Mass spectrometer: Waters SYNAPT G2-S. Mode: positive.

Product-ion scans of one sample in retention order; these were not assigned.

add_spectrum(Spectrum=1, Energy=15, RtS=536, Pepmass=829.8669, ms2=[(84.0813, 85), (120.0810, 78), (129.1033, 89), (657.3548, 80), (733.5627, 92), (756.0194, 100), (809.0568, 97), (813.8086, 83), (820.6111, 86), (824.5369, 78)])

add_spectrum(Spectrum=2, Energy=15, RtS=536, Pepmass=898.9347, ms2=[(70.0649, 49), (86.0954, 55), (120.0806, 48), (700.4312, 49), (731.8887, 71), (821.1258, 100), (826.0812, 90), (830.3957, 71), (874.1167, 63), (897.2336, 73)])

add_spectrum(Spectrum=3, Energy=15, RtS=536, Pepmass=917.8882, ms2=[(120.0804, 56), (800.7850, 69), (839.6361, 71), (870.3557, 97), (902.9115, 82), (906.7162, 68), (906.8934, 63), (908.1396, 95), (910.3356, 56), (912.6708, 100)])

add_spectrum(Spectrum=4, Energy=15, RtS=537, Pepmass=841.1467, ms2=[(58.8921, 72), (59.9730, 87), (76.9875, 71), (82.0676, 100), (750.3537, 94), (789.4897, 76), (803.7751, 82), (829.5066, 95), (833.1608, 75), (833.1871, 66)])

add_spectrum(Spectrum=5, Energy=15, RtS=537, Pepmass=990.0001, ms2=[(860.5804, 83), (897.3184, 60), (916.9150, 100), (922.2576, 63), (942.5198, 84), (947.4788, 80), (947.5110, 60), (951.0599, 100), (960.8845, 73), (963.4537, 81)])

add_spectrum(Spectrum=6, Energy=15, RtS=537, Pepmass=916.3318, ms2=[(86.0966, 42), (639.6444, 47), (730.9316, 90), (801.5149, 100), (829.3043, 53), (855.3245, 46), (876.1713, 46), (888.8923, 46), (896.4379, 55), (910.5323, 70)])

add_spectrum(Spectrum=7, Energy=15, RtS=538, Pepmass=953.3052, ms2=[(714.7428, 61), (797.8915, 66), (810.4998, 58), (822.1340, 64), (887.8477, 100), (937.4870, 87), (941.7870, 79), (943.8849, 58), (947.3152, 86), (950.1815, 57)])

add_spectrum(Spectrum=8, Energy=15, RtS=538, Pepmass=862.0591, ms2=[(84.0811, 83), (120.0805, 70), (136.0762, 65), (708.5156, 65), (825.7815, 85), (831.4630, 90), (843.5962, 63), (849.0900, 57), (853.2806, 100), (855.5226, 94)])

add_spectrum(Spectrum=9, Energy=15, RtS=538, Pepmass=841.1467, ms2=[(84.0802, 65), (120.0803, 100), (129.1029, 94), (764.4493, 88), (783.0350, 66), (801.9792, 69), (819.2425, 91), (828.2424, 63), (830.0168, 76), (838.1978, 72)])

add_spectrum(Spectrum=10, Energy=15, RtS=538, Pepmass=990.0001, ms2=[(908.7246, 78), (932.4010, 54), (946.6023, 49), (949.9963, 87), (973.5682, 100), (979.4077, 51), (979.9188, 52), (983.4885, 56), (987.2344, 60), (988.1624, 67)])

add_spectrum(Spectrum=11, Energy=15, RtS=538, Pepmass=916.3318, ms2=[(734.4079, 78), (795.7612, 58), (802.5373, 83), (807.6961, 57), (817.0526, 62), (822.0435, 63), (830.7734, 58), (850.2828, 72), (909.6704, 100), (912.5651, 55)])

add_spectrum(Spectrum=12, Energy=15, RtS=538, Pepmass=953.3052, ms2=[(129.1015, 47), (744.3264, 43), (877.8264, 51), (902.2599, 83), (938.6106, 52), (943.3707, 43), (944.0711, 72), (946.6729, 100), (949.0854, 69), (949.4531, 41)])

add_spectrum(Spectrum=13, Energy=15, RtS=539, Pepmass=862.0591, ms2=[(768.1287, 83), (780.2727, 79), (802.8764, 80), (803.9576, 89), (834.6514, 76), (835.4094, 96), (842.1784, 90), (843.5571, 98), (854.6663, 100), (856.5075, 83)])

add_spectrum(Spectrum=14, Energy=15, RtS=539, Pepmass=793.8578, ms2=[(84.0803, 75), (91.0164, 100), (92.9384, 97), (129.1022, 73), (732.5926, 70), (749.0417, 63), (767.0620, 96), (767.2463, 94), (771.0128, 95), (776.9128, 96)])

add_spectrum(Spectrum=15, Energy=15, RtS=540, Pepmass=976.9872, ms2=[(677.0507, 58), (861.5499, 71), (870.9850, 97), (922.2432, 77), (925.7050, 70), (932.7399, 67), (935.5259, 72), (964.6400, 100), (971.1082, 95), (975.4482, 93)])

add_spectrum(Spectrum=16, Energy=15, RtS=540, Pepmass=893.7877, ms2=[(120.0793, 73), (129.1022, 67), (677.9155, 59), (847.7985, 52), (851.4565, 52), (876.4109, 59), (883.5238, 100), (887.3387, 65), (890.5289, 64), (893.7814, 81)])

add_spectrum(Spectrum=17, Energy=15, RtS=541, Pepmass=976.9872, ms2=[(749.8041, 61), (862.0630, 41), (865.5954, 100), (921.8061, 39), (937.1726, 42), (949.2955, 38), (950.5803, 51), (966.2007, 53), (973.4599, 52), (975.2185, 69)])

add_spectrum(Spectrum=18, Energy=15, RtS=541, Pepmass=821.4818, ms2=[(86.0964, 58), (120.0801, 100), (129.1033, 70), (678.4733, 51), (688.1285, 55), (693.6251, 56), (720.8326, 63), (722.6442, 60), (817.7461, 85), (819.1782, 50)])

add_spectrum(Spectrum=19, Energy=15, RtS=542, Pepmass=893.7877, ms2=[(84.0815, 61), (129.1016, 100), (795.1259, 66), (804.2546, 64), (805.8834, 85), (864.7229, 61), (871.2034, 65), (880.5593, 61), (886.7905, 72), (889.5215, 67)])

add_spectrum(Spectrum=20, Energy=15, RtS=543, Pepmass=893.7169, ms2=[(84.0332, 74), (94.9262, 85), (98.8885, 62), (769.7966, 92), (814.4111, 59), (829.2808, 72), (854.9223, 76), (864.5605, 64), (875.0355, 59), (891.0311, 100)])

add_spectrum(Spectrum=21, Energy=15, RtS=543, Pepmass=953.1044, ms2=[(827.3495, 60), (909.9504, 62), (925.0334, 53), (937.7805, 58), (942.0900, 65), (943.2399, 52), (945.9953, 45), (948.8308, 70), (949.2224, 49), (951.3498, 100)])

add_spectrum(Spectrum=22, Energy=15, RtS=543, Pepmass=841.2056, ms2=[(120.0808, 77), (129.1025, 79), (803.5461, 87), (806.5560, 95), (818.5729, 100), (831.7371, 83), (838.0458, 96), (839.0956, 84), (839.1348, 97), (839.4429, 90)])

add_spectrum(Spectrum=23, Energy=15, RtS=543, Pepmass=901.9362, ms2=[(112.1165, 94), (127.0558, 58), (766.3975, 51), (790.0321, 64), (848.6117, 66), (889.7922, 60), (891.7905, 56), (893.0961, 52), (893.1204, 100), (899.4213, 58)])

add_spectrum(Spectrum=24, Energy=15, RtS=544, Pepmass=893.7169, ms2=[(120.0828, 50), (129.1023, 80), (768.8196, 47), (803.8683, 48), (809.3058, 54), (837.8528, 46), (850.0416, 92), (870.6030, 100), (870.7980, 45), (873.9711, 91)])

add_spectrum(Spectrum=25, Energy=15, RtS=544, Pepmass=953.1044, ms2=[(711.3174, 68), (805.4971, 50), (876.6598, 48), (885.1520, 52), (891.7770, 100), (916.9872, 54), (928.7903, 52), (940.5648, 55), (947.4917, 54), (950.1745, 72)])

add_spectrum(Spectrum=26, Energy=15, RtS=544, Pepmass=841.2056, ms2=[(120.0808, 80), (129.1011, 84), (703.3542, 70), (717.9284, 70), (720.8621, 76), (783.0486, 98), (794.8666, 74), (808.6653, 100), (824.5116, 73), (839.2673, 83)])

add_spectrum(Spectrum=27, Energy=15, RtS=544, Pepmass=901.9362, ms2=[(726.9542, 40), (782.0998, 41), (787.2608, 52), (839.8690, 59), (854.1926, 61), (872.5121, 68), (879.4467, 47), (891.9709, 48), (896.9258, 40), (898.6241, 100)])

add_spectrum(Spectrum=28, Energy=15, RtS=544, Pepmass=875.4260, ms2=[(120.0802, 74), (599.4918, 78), (607.3094, 100), (712.2130, 68), (737.3686, 68), (759.4189, 79), (790.4160, 91), (806.7326, 68), (835.5989, 76), (844.6582, 81)])

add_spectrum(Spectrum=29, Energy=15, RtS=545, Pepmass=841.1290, ms2=[(72.9263, 74), (80.9817, 100), (82.0374, 70), (86.0727, 54), (88.8856, 76), (89.9657, 86), (759.5981, 65), (806.2909, 61), (808.4813, 82), (828.2170, 78)])

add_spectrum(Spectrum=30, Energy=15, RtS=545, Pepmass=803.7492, ms2=[(70.0660, 90), (86.0963, 70), (120.0804, 100), (129.1001, 82), (136.0747, 83), (737.8953, 81), (744.7596, 77), (757.1653, 83), (780.5649, 70), (801.1749, 72)])

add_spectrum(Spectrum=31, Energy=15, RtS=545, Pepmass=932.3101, ms2=[(800.9310, 56), (837.4249, 57), (862.0496, 74), (867.6427, 100), (883.0703, 97), (902.2026, 71), (906.8387, 62), (909.7088, 67), (926.8166, 76), (930.6191, 71)])

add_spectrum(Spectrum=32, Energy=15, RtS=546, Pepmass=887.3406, ms2=[(86.0964, 83), (120.0806, 100), (129.1012, 72), (724.9363, 71), (819.3705, 74), (833.6416, 77), (843.9050, 77), (870.8569, 67), (876.5354, 71), (883.0898, 83)])

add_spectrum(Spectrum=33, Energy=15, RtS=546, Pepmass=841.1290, ms2=[(86.0959, 72), (112.1504, 86), (120.0806, 100), (129.1013, 89), (763.6788, 71), (791.7131, 85), (800.4284, 92), (820.2386, 78), (825.9357, 86), (832.6133, 95)])

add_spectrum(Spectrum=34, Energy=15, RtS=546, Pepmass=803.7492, ms2=[(136.0757, 89), (661.9081, 77), (724.1111, 77), (732.2928, 99), (759.0649, 69), (760.0996, 84), (775.5032, 82), (788.3980, 84), (795.0900, 100), (800.4241, 87)])

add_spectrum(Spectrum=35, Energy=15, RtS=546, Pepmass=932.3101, ms2=[(794.9835, 49), (824.5848, 70), (829.2994, 47), (889.9487, 49), (899.5393, 72), (907.9301, 44), (912.1035, 69), (919.7573, 59), (925.3666, 77), (927.6744, 100)])

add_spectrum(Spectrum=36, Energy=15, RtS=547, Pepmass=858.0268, ms2=[(136.0755, 56), (784.9382, 55), (802.7842, 94), (822.0361, 86), (831.7307, 69), (832.3753, 100), (835.2250, 56), (844.2693, 72), (848.7219, 65), (854.6296, 53)])

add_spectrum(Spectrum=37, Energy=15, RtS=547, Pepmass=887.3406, ms2=[(752.5883, 56), (811.4982, 38), (846.2025, 58), (847.3409, 42), (849.7106, 83), (853.2582, 47), (865.6151, 100), (869.5676, 77), (876.5808, 45), (882.4437, 56)])

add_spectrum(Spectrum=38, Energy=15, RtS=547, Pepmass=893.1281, ms2=[(72.0795, 58), (129.1019, 49), (734.0251, 65), (818.3652, 73), (824.0473, 60), (824.7177, 75), (830.6912, 100), (874.7463, 63), (881.2302, 57), (890.5898, 79)])

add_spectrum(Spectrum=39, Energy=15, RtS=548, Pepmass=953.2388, ms2=[(733.8087, 58), (785.6851, 97), (864.9912, 60), (871.3010, 54), (888.1237, 61), (903.2239, 62), (916.6397, 74), (922.7388, 53), (932.0867, 52), (938.5051, 100)])

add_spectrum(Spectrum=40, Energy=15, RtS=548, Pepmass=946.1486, ms2=[(613.9883, 66), (749.6633, 52), (786.6270, 60), (844.9946, 95), (870.3605, 59), (884.3714, 76), (889.8279, 100), (896.1879, 74), (923.9572, 49), (942.4999, 65)])

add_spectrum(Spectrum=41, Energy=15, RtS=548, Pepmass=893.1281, ms2=[(84.0813, 60), (86.0967, 55), (772.2934, 72), (821.1688, 71), (824.5091, 87), (829.8702, 55), (852.6323, 100), (864.7789, 56), (876.4607, 58), (883.2762, 57)])

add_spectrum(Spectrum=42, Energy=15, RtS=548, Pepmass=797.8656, ms2=[(84.0804, 65), (120.0821, 100), (129.1035, 59), (594.9150, 60), (685.6600, 48), (706.3159, 57), (746.5331, 54), (753.5099, 54), (774.2887, 54), (788.3088, 84)])

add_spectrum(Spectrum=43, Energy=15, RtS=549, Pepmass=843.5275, ms2=[(120.0812, 67), (757.1791, 61), (777.7092, 51), (781.9249, 85), (795.1265, 78), (804.3470, 60), (825.1505, 100), (831.8396, 56), (836.9515, 52), (840.3771, 96)])

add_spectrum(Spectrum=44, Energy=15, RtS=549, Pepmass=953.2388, ms2=[(129.1025, 55), (626.8055, 65), (806.4977, 100), (897.0300, 100), (907.5412, 74), (916.3790, 68), (941.8247, 57), (942.0511, 99), (951.3312, 58), (953.2292, 55)])

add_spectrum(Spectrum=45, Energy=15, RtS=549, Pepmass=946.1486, ms2=[(752.8063, 81), (802.2045, 100), (806.0384, 74), (832.4343, 89), (859.8867, 81), (909.7332, 85), (927.3185, 74), (932.2705, 90), (940.7474, 75), (940.9632, 75)])

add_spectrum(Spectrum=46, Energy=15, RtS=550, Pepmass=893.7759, ms2=[(55.0750, 81), (67.0382, 57), (578.3812, 78), (812.3654, 73), (836.8081, 93), (837.2180, 72), (846.3633, 93), (849.6682, 56), (871.7366, 63), (886.2015, 100)])

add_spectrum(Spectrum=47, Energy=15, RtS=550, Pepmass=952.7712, ms2=[(888.0647, 77), (889.3654, 86), (933.5282, 65), (937.0846, 80), (942.4350, 71), (942.7966, 61), (943.6249, 85), (947.0079, 71), (948.6920, 100), (949.1771, 67)])

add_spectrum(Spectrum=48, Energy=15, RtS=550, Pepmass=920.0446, ms2=[(304.7368, 98), (746.9277, 100), (783.6813, 76), (809.6168, 56), (868.3369, 63), (873.5938, 77), (885.6307, 61), (888.0634, 85), (904.1528, 55), (912.2089, 56)])

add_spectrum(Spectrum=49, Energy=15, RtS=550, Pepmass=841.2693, ms2=[(70.0650, 71), (86.0964, 95), (120.0802, 90), (136.0757, 78), (800.2838, 94), (812.8005, 64), (829.1786, 66), (829.3555, 75), (831.0425, 100), (839.0031, 67)])

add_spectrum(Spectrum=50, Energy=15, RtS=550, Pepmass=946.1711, ms2=[(773.5084, 55), (786.0043, 55), (790.2280, 54), (799.3652, 53), (887.4857, 68), (890.5287, 100), (891.4631, 54), (922.5749, 82), (937.2180, 60), (943.0286, 58)])

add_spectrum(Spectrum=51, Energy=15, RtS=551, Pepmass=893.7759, ms2=[(120.0815, 69), (129.1019, 63), (764.3830, 68), (799.9849, 61), (828.4185, 59), (870.9247, 100), (882.2470, 61), (885.7416, 60), (887.6685, 64), (892.1476, 89)])

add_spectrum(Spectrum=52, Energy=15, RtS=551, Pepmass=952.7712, ms2=[(242.1853, 46), (868.0141, 47), (901.2425, 93), (926.2371, 45), (941.0811, 64), (944.7461, 50), (946.6854, 100), (947.9072, 76), (949.9203, 47), (950.2639, 47)])

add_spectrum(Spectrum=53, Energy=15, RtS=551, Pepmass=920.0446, ms2=[(65.8980, 72), (837.2742, 83), (841.2218, 100), (843.6419, 57), (852.5822, 57), (890.7834, 60), (891.4163, 58), (911.4813, 58), (913.5024, 69), (914.9008, 72)])

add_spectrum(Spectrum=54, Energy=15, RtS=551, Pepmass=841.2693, ms2=[(120.0806, 74), (129.1030, 100), (574.8612, 57), (717.4315, 58), (753.6597, 61), (758.3724, 77), (817.7348, 62), (827.4059, 98), (829.7676, 72), (830.2125, 60)])

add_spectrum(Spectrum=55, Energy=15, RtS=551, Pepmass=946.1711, ms2=[(860.2152, 48), (878.9124, 68), (905.7776, 45), (913.3647, 46), (916.9085, 84), (929.1691, 65), (937.0509, 85), (937.4593, 61), (938.2136, 100), (942.8065, 66)])

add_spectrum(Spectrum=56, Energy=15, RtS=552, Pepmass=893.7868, ms2=[(63.9520, 57), (144.8399, 82), (768.3893, 77), (803.1719, 77), (821.1244, 86), (850.7475, 50), (856.6520, 100), (870.7783, 79), (875.2095, 94), (890.5119, 82)])

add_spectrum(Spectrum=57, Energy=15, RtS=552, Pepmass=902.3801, ms2=[(668.1464, 100), (805.5302, 56), (818.7629, 67), (823.4248, 76), (838.4214, 63), (843.7371, 79), (880.2799, 66), (888.8232, 60), (889.4402, 86), (898.3441, 67)])

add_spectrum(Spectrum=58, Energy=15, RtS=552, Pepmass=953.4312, ms2=[(786.2972, 39), (824.3347, 30), (857.5740, 28), (870.6050, 27), (883.1135, 28), (921.3741, 29), (925.1506, 28), (943.4240, 32), (950.9591, 36), (953.4289, 100)])

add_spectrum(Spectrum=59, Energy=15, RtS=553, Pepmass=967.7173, ms2=[(752.8628, 43), (779.8337, 43), (862.8133, 44), (886.2881, 44), (920.1369, 100), (921.2088, 61), (922.4868, 46), (952.8597, 55), (961.9385, 41), (962.5959, 41)])

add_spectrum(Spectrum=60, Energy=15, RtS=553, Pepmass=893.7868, ms2=[(84.0804, 71), (120.0800, 70), (129.1024, 71), (782.2710, 90), (816.9341, 94), (872.3765, 100), (878.8854, 65), (883.4404, 91), (883.5719, 64), (893.7818, 84)])

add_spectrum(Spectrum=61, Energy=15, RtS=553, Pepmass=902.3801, ms2=[(86.0963, 56), (760.9546, 59), (761.8970, 72), (825.6718, 69), (830.2188, 77), (838.2012, 60), (870.1218, 71), (875.4832, 74), (885.2437, 100), (889.9619, 83)])

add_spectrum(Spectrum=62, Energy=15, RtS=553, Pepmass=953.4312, ms2=[(700.1713, 53), (823.1459, 45), (834.7780, 58), (855.0881, 73), (870.3539, 55), (941.5904, 47), (941.8762, 66), (949.4373, 64), (949.9355, 74), (953.4306, 100)])

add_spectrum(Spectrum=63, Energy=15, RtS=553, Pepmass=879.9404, ms2=[(347.7115, 100), (744.4310, 43), (755.7050, 54), (759.4731, 81), (805.3251, 46), (831.8466, 44), (858.2562, 46), (872.3480, 55), (876.2085, 60), (876.5759, 61)])

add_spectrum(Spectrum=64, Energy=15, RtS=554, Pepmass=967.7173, ms2=[(772.3357, 55), (814.1005, 47), (831.3799, 52), (913.7940, 45), (917.6945, 73), (926.2983, 45), (935.2330, 56), (943.2653, 73), (948.3405, 100), (955.0628, 51)])

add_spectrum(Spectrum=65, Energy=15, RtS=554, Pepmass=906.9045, ms2=[(61.9709, 74), (789.2795, 72), (821.5712, 100), (839.1790, 96), (847.7424, 78), (875.4131, 92), (877.6747, 96), (880.1160, 76), (898.5813, 70), (899.8766, 81)])

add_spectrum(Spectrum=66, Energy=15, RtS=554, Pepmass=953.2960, ms2=[(904.5693, 72), (907.3967, 66), (916.2869, 68), (926.4221, 65), (932.8205, 70), (940.6823, 74), (941.6999, 78), (950.8638, 65), (950.8881, 82), (951.3555, 100)])

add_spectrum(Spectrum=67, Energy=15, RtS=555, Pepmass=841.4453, ms2=[(129.1015, 100), (787.0861, 59), (813.4021, 69), (814.4794, 63), (821.1012, 74), (830.5109, 61), (830.6847, 63), (838.5450, 70), (838.9129, 65), (841.4469, 86)])

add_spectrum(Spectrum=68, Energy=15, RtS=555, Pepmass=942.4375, ms2=[(142.0692, 43), (847.4360, 41), (871.3149, 88), (876.6603, 42), (893.5906, 40), (894.8132, 40), (928.9210, 55), (930.9393, 100), (935.7929, 52), (940.8282, 59)])

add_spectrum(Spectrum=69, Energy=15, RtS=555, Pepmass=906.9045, ms2=[(117.1086, 100), (712.9351, 38), (824.1590, 53), (844.9176, 47), (880.8581, 45), (885.7990, 39), (893.6039, 51), (899.3757, 46), (903.1089, 56), (905.4042, 61)])

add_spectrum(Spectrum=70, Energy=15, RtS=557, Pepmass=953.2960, ms2=[(729.3958, 47), (893.6271, 43), (897.4349, 100), (897.9731, 76), (929.2411, 46), (929.4820, 95), (937.9185, 47), (940.7490, 73), (950.7552, 46), (950.8842, 68)])

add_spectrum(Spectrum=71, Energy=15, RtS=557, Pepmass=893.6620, ms2=[(84.0806, 61), (120.0803, 62), (798.3560, 49), (812.0062, 47), (838.4302, 45), (840.2618, 64), (861.7240, 45), (877.0515, 65), (889.2704, 50), (891.0046, 100)])

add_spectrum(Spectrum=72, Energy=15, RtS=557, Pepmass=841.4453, ms2=[(84.0810, 85), (86.0972, 82), (120.0801, 74), (129.1028, 98), (733.0102, 82), (771.3633, 98), (796.4854, 73), (830.9420, 100), (831.4513, 94), (835.7851, 99)])

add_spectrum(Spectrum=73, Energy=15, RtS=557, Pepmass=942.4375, ms2=[(699.7065, 74), (708.5986, 56), (868.8144, 99), (874.6068, 63), (876.0775, 100), (893.7256, 57), (903.0562, 69), (917.2789, 62), (919.8326, 96), (938.3983, 57)])

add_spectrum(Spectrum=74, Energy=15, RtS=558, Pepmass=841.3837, ms2=[(57.0274, 90), (105.0108, 67), (135.1259, 73), (790.1332, 78), (805.2507, 87), (824.7313, 87), (825.0312, 100), (826.8027, 83), (831.0613, 81), (832.2603, 83)])

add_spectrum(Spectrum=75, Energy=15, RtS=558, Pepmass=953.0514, ms2=[(120.0809, 47), (174.9313, 69), (796.7181, 55), (816.3177, 46), (891.9329, 50), (923.8256, 64), (932.9188, 100), (940.0977, 47), (943.8256, 98), (949.8862, 56)])

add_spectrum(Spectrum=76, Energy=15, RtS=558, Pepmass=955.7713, ms2=[(871.2320, 34), (901.5483, 59), (924.2309, 89), (925.8309, 38), (936.7049, 47), (940.6335, 81), (940.8989, 100), (941.3693, 50), (951.8208, 34), (953.8575, 39)])

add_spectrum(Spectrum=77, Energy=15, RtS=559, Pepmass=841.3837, ms2=[(84.0807, 70), (120.0808, 73), (129.1023, 83), (717.4198, 64), (741.3144, 78), (816.0042, 100), (822.5751, 64), (829.6181, 87), (838.9380, 85), (839.2858, 68)])

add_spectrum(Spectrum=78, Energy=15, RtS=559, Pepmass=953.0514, ms2=[(684.7594, 45), (818.3500, 43), (868.1205, 58), (903.4927, 52), (934.1445, 53), (939.3698, 100), (940.8227, 64), (942.5027, 70), (942.8484, 58), (947.9598, 70)])

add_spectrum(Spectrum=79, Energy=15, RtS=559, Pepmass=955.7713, ms2=[(773.8563, 48), (792.3701, 51), (797.5948, 49), (813.2087, 58), (822.2629, 55), (841.2946, 58), (857.7190, 100), (914.9612, 52), (915.3534, 48), (941.8136, 73)])

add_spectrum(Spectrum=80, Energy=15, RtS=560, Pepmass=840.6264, ms2=[(149.8880, 96), (455.7608, 65), (718.4462, 61), (746.8589, 63), (751.3762, 71), (761.0146, 100), (784.4933, 64), (817.4217, 83), (820.0916, 70), (827.3195, 65)])

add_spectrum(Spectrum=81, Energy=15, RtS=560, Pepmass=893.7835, ms2=[(84.0805, 74), (129.1018, 98), (706.7581, 73), (797.0291, 100), (816.3853, 78), (862.3255, 98), (874.0886, 83), (878.8903, 86), (887.5197, 73), (890.1965, 86)])

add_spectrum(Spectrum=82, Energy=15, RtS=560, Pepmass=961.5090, ms2=[(726.4238, 52), (841.1085, 48), (892.2317, 47), (903.1472, 80), (912.8979, 50), (923.7244, 57), (927.9204, 57), (932.0064, 65), (936.4886, 100), (948.6473, 54)])

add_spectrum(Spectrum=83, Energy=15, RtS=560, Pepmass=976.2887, ms2=[(741.3973, 43), (778.1440, 58), (804.8102, 50), (861.3758, 64), (889.5703, 47), (950.6071, 48), (953.1166, 43), (962.5856, 71), (970.8422, 100), (973.8555, 41)])

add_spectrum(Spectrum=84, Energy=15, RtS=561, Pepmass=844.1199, ms2=[(713.7148, 72), (745.8900, 69), (777.4937, 87), (800.1006, 81), (801.3743, 74), (811.9991, 70), (825.3562, 93), (825.8254, 100), (826.3181, 83), (837.3433, 68)])

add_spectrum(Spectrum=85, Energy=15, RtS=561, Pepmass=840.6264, ms2=[(86.0960, 68), (120.0809, 59), (129.1020, 72), (685.4012, 60), (708.5449, 50), (731.5283, 100), (785.2751, 54), (812.8348, 53), (827.1232, 62), (836.9270, 57)])

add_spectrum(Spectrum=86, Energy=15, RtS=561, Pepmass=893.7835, ms2=[(120.0808, 30), (129.1023, 33), (813.7805, 29), (819.9476, 48), (858.5984, 34), (860.1288, 35), (887.5118, 35), (889.0554, 28), (891.4371, 37), (893.7737, 100)])

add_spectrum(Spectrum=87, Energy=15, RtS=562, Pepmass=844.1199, ms2=[(70.0652, 70), (84.0811, 72), (129.1013, 81), (159.0913, 75), (750.2784, 81), (757.7003, 70), (806.9197, 75), (834.2012, 94), (838.2735, 64), (842.4407, 100)])

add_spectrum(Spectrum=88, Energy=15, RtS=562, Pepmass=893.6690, ms2=[(72.0163, 71), (813.2337, 100), (821.6907, 73), (832.6258, 75), (835.1177, 87), (850.4002, 90), (870.2068, 91), (871.7042, 73), (875.6981, 95), (875.9738, 73)])

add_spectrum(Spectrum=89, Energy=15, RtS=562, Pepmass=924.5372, ms2=[(813.6788, 65), (821.2751, 67), (822.7224, 71), (861.7394, 63), (895.2906, 70), (900.5622, 62), (905.7114, 100), (906.3168, 82), (920.2305, 60), (922.8736, 75)])

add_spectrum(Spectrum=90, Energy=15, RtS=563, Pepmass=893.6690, ms2=[(729.7303, 100), (840.0702, 49), (841.9769, 56), (862.7560, 70), (869.0529, 56), (873.3887, 54), (884.9767, 53), (886.5326, 55), (888.3910, 58), (892.1218, 65)])

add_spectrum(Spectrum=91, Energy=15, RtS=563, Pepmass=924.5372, ms2=[(115.9650, 61), (509.9364, 51), (768.6738, 73), (814.9798, 53), (835.9896, 100), (859.0666, 56), (870.5345, 57), (885.1847, 68), (901.0261, 97), (911.8788, 63)])

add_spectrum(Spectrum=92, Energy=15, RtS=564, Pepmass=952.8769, ms2=[(84.0803, 53), (758.5379, 100), (835.6378, 58), (853.1399, 55), (886.4008, 63), (927.9119, 76), (934.1008, 58), (945.1069, 61), (950.3241, 89), (951.1649, 59)])

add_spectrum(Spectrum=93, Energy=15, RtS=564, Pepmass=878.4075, ms2=[(648.4235, 92), (670.8030, 77), (724.8897, 69), (746.1901, 62), (762.8297, 63), (839.9959, 76), (842.6762, 93), (870.3277, 61), (871.4310, 100), (875.9911, 65)])

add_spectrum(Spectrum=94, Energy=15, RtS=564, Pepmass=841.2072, ms2=[(54.0220, 63), (104.0947, 82), (225.0728, 86), (277.2443, 68), (482.3384, 65), (782.1362, 62), (807.2363, 100), (813.6197, 71), (821.5633, 61), (838.1119, 71)])

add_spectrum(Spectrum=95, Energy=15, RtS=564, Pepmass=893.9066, ms2=[(129.1020, 51), (589.3197, 40), (783.6895, 48), (797.3107, 100), (819.4323, 58), (840.3438, 38), (842.1064, 36), (871.0633, 33), (882.9993, 43), (885.8712, 47)])

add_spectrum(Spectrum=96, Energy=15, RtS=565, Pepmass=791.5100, ms2=[(110.0710, 51), (120.0798, 66), (122.0773, 85), (528.4135, 64), (574.8625, 68), (697.9718, 74), (711.5999, 63), (720.5840, 93), (755.8463, 76), (787.4261, 100)])

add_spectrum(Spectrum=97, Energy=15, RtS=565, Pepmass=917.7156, ms2=[(129.1004, 48), (721.1324, 68), (780.9265, 86), (825.5522, 71), (833.8624, 46), (848.2413, 83), (861.6645, 43), (876.9907, 100), (906.9880, 45), (908.2639, 47)])

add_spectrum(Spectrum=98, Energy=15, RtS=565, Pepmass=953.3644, ms2=[(758.6461, 56), (820.9619, 100), (821.6696, 73), (873.7101, 60), (910.7944, 63), (935.5847, 62), (937.3135, 57), (941.9255, 70), (951.1719, 68), (953.3538, 89)])

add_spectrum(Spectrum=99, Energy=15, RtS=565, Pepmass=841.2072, ms2=[(86.0965, 78), (717.9315, 67), (740.3210, 70), (799.0460, 63), (812.5662, 67), (812.7339, 66), (822.2213, 100), (825.9990, 67), (833.6058, 73), (836.3504, 63)])

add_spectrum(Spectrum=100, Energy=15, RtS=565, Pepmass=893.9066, ms2=[(129.1022, 53), (733.2018, 49), (832.7645, 53), (857.0632, 100), (860.1382, 58), (871.7344, 48), (873.3726, 62), (881.6287, 66), (884.0792, 46), (885.6153, 46)])

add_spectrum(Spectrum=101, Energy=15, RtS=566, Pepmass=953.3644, ms2=[(610.5355, 46), (772.3881, 61), (794.1193, 52), (893.2742, 50), (908.3012, 78), (912.0041, 46), (923.5514, 46), (934.0794, 84), (942.9520, 100), (953.3516, 47)])

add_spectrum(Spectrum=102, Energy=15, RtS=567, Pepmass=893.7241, ms2=[(777.1418, 67), (779.8090, 74), (784.5347, 62), (849.9759, 62), (854.2693, 62), (856.3093, 58), (872.5159, 88), (878.1023, 61), (886.5718, 74), (888.6075, 100)])

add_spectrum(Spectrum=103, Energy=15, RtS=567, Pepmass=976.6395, ms2=[(147.9193, 40), (788.2243, 53), (822.8615, 36), (896.5658, 100), (925.5344, 42), (960.7355, 45), (964.3834, 36), (966.4073, 52), (970.6307, 40), (972.2623, 42)])

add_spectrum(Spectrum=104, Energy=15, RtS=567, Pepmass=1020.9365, ms2=[(902.9344, 57), (903.8016, 51), (927.9395, 66), (934.5897, 73), (952.4412, 61), (989.7529, 80), (1008.9477, 52), (1009.7999, 79), (1013.6677, 96), (1019.0555, 100)])

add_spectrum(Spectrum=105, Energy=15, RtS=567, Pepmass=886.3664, ms2=[(120.0800, 35), (145.0545, 100), (636.3521, 45), (661.3563, 46), (729.7913, 44), (741.9219, 34), (775.9749, 47), (782.1518, 35), (867.6879, 60), (876.3543, 42)])

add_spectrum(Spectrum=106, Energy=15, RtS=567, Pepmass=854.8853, ms2=[(65.9794, 66), (86.0960, 39), (120.0799, 52), (276.2371, 100), (794.3475, 44), (800.4203, 46), (806.5536, 57), (824.6060, 42), (828.3373, 39), (852.7819, 43)])

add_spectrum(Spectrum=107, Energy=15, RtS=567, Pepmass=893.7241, ms2=[(632.0468, 64), (701.1179, 58), (712.4232, 70), (728.3848, 71), (797.4980, 62), (821.3675, 100), (866.8302, 60), (881.1333, 75), (890.9334, 65), (891.5923, 65)])

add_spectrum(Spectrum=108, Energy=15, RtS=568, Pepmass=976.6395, ms2=[(865.8013, 47), (868.4373, 44), (884.7601, 55), (885.4944, 39), (890.3113, 41), (910.0715, 35), (923.4586, 41), (935.2822, 35), (942.8638, 60), (976.6462, 100)])

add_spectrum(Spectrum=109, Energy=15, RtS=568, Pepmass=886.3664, ms2=[(717.6422, 43), (776.6612, 55), (812.9219, 37), (833.9290, 30), (841.4168, 50), (853.2054, 30), (854.5071, 100), (861.7081, 45), (865.4689, 30), (871.0888, 34)])

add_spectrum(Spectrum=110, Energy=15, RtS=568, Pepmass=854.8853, ms2=[(129.1028, 48), (670.8196, 53), (767.4434, 59), (808.9178, 47), (826.6090, 52), (831.4598, 100), (833.3824, 58), (833.6562, 48), (842.6137, 48), (852.8970, 60)])

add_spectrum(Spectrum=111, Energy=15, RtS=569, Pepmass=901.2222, ms2=[(811.2156, 65), (819.9479, 52), (847.0505, 63), (862.0648, 52), (864.9714, 100), (879.0554, 58), (879.9359, 74), (884.8823, 74), (885.5366, 55), (898.4435, 71)])

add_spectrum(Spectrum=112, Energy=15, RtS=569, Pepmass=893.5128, ms2=[(717.4285, 70), (756.4552, 85), (759.2017, 58), (771.6006, 55), (828.0568, 70), (847.7605, 55), (865.3236, 72), (867.3873, 68), (876.1909, 100), (886.0081, 64)])

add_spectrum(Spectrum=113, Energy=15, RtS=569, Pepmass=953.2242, ms2=[(60.0522, 95), (829.5071, 71), (896.1107, 71), (914.7898, 100), (931.7065, 76), (948.3165, 56), (951.1921, 60), (951.6275, 78), (951.6860, 93), (951.7061, 80)])

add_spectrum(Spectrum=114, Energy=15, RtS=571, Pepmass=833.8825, ms2=[(86.0965, 82), (120.0816, 60), (704.8693, 74), (709.9528, 50), (754.5068, 75), (759.5248, 52), (788.4355, 53), (801.7068, 90), (824.5130, 100), (831.0203, 50)])

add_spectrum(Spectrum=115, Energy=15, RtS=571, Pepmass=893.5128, ms2=[(86.0960, 75), (120.0799, 78), (136.0755, 60), (843.0273, 96), (845.3755, 82), (848.7598, 100), (858.6039, 63), (863.4636, 61), (881.4747, 67), (886.5010, 78)])

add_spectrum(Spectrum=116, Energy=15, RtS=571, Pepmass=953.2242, ms2=[(758.4070, 74), (889.0903, 64), (932.8508, 58), (934.4761, 58), (940.6243, 62), (941.9518, 66), (950.0486, 74), (950.1291, 64), (951.0352, 99), (953.2296, 100)])

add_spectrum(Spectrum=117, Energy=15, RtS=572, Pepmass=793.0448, ms2=[(86.0966, 88), (129.0999, 92), (612.5300, 76), (685.4162, 86), (687.5066, 77), (749.9135, 100), (755.0786, 77), (757.1558, 80), (767.4001, 79), (783.1204, 81)])

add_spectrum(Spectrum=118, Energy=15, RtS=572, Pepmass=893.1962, ms2=[(207.0153, 79), (754.8901, 100), (810.8794, 61), (821.0255, 78), (832.3859, 63), (838.9763, 64), (876.8616, 57), (880.9292, 61), (884.4990, 87), (888.6612, 78)])
